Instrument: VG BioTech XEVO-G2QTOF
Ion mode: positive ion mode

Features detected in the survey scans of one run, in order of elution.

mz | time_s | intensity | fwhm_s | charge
660.154 | 180 | 1.3e2 | 3 | -
337.084 | 180 | 1.2e2 | 2 | -
111.021 | 180 | 3.2e2 | 5 | -
705.151 | 180 | 2.1e2 | 1 | -
660.184 | 180 | 1.9e2 | 2 | 1
594.256 | 180 | 1.9e2 | 3 | -
129.017 | 180 | 1.2e2 | 7 | -
120.081 | 180 | 1.0e2 | 2 | -
182.985 | 181 | 2.7e2 | 3 | -
487.126 | 181 | 1.2e2 | 3 | -
153.089 | 181 | 1.2e2 | 1 | -
181.045 | 181 | 2.4e2 | 3 | -
365.146 | 181 | 2.4e2 | 5 | -
518.135 | 181 | 1.7e2 | 3 | -
347.126 | 181 | 3.5e2 | 4 | -
627.168 | 181 | 2.5e2 | 1 | -
692.184 | 181 | 1.4e2 | 3 | -
149.931 | 181 | 1.3e2 | 9 | -
102.034 | 181 | 1.2e2 | 2 | -
186.963 | 181 | 1.1e2 | 2 | -
261.128 | 182 | 3.3e2 | 5 | -
478.155 | 182 | 2.2e2 | 6 | -
128.948 | 182 | 2.0e2 | 9 | -
449.145 | 182 | 1.3e2 | 2 | -
145.067 | 183 | 1.9e2 | 6 | -
913.207 | 184 | 4.1e2 | 6 | 2
728.669 | 184 | 2.7e2 | 7 | -
191.070 | 184 | 2.7e2 | 2 | -
1063.286 | 184 | 2.2e2 | 7 | -
551.613 | 184 | 1.2e2 | 8 | -
135.044 | 185 | 4.0e2 | 6 | -
182.051 | 185 | 3.5e2 | 7 | -
179.035 | 185 | 2.4e2 | 7 | -
551.628 | 185 | 2.3e2 | 7 | -
1061.281 | 185 | 2.3e2 | 5 | -
382.065 | 185 | 1.7e2 | 9 | -
1088.242 | 185 | 1.2e2 | 5 | -
1090.242 | 185 | 1.0e2 | 7 | -
601.086 | 187 | 3.8e2 | 8 | 1
1118.206 | 187 | 3.3e2 | 7 | -
179.032 | 187 | 2.9e2 | 10 | -
270.003 | 187 | 1.5e2 | 11 | -
396.062 | 187 | 1.3e2 | 8 | -
543.637 | 188 | 3.7e2 | 7 | 2
747.158 | 188 | 2.3e2 | 11 | -
148.058 | 188 | 2.0e2 | 5 | -
731.169 | 188 | 1.9e2 | 8 | -
171.102 | 188 | 1.6e2 | 6 | -
726.223 | 188 | 1.1e2 | 12 | -
345.139 | 189 | 1.6e2 | 5 | -
408.017 | 189 | 1.2e2 | 11 | -
337.085 | 190 | 2.3e2 | 3 | -
377.084 | 190 | 1.7e2 | 7 | -
270.010 | 190 | 1.6e2 | 6 | -
498.010 | 190 | 1.6e2 | 3 | -
551.643 | 190 | 1.5e2 | 5 | -
217.539 | 190 | 1.5e2 | 4 | -
597.162 | 190 | 1.2e2 | 5 | -
449.041 | 190 | 1.7e2 | 8 | -
270.014 | 190 | 1.6e2 | 6 | -
202.952 | 190 | 1.6e2 | 7 | -
1116.220 | 190 | 1.5e2 | 5 | -
607.152 | 190 | 1.2e2 | 4 | -
369.084 | 190 | 1.1e2 | 5 | -
343.083 | 191 | 2.6e2 | 7 | -
309.091 | 191 | 1.2e2 | 10 | -
148.042 | 191 | 1.1e2 | 7 | -
157.049 | 191 | 1.0e2 | 12 | -
374.072 | 192 | 2.2e2 | 4 | -
325.073 | 192 | 2.9e2 | 5 | -
641.173 | 192 | 2.6e2 | 3 | -
127.076 | 192 | 2.5e2 | 6 | -
89.505 | 192 | 1.7e2 | 3 | -
182.991 | 192 | 1.1e2 | 5 | -
169.977 | 193 | 2.3e2 | 9 | -
660.173 | 193 | 1.2e2 | 5 | -
694.270 | 194 | 2.6e2 | 3 | -
594.259 | 194 | 2.0e2 | 4 | -
207.135 | 194 | 2.0e2 | 3 | -
147.932 | 194 | 1.1e2 | 12 | -
177.058 | 194 | 1.1e2 | 4 | -
472.242 | 195 | 3.0e2 | 4 | -
128.948 | 195 | 1.7e2 | 6 | -
374.079 | 195 | 1.2e2 | 5 | -
354.100 | 195 | 1.9e2 | 5 | -
154.990 | 195 | 1.7e2 | 6 | -
238.054 | 195 | 1.7e2 | 5 | -
179.036 | 195 | 1.3e2 | 6 | -
182.982 | 196 | 2.0e2 | 2 | -
442.115 | 196 | 1.8e2 | 3 | -
171.150 | 196 | 1.5e2 | 2 | -
186.955 | 196 | 2.8e2 | 8 | -
710.207 | 196 | 2.8e2 | 10 | -
128.951 | 196 | 2.4e2 | 5 | -
177.050 | 196 | 1.4e2 | 5 | -
421.191 | 196 | 1.3e2 | 5 | -
448.223 | 196 | 1.0e2 | 3 | -
141.958 | 196 | 2.0e2 | 8 | -
448.211 | 196 | 1.6e2 | 4 | -
205.086 | 196 | 1.2e2 | 4 | -
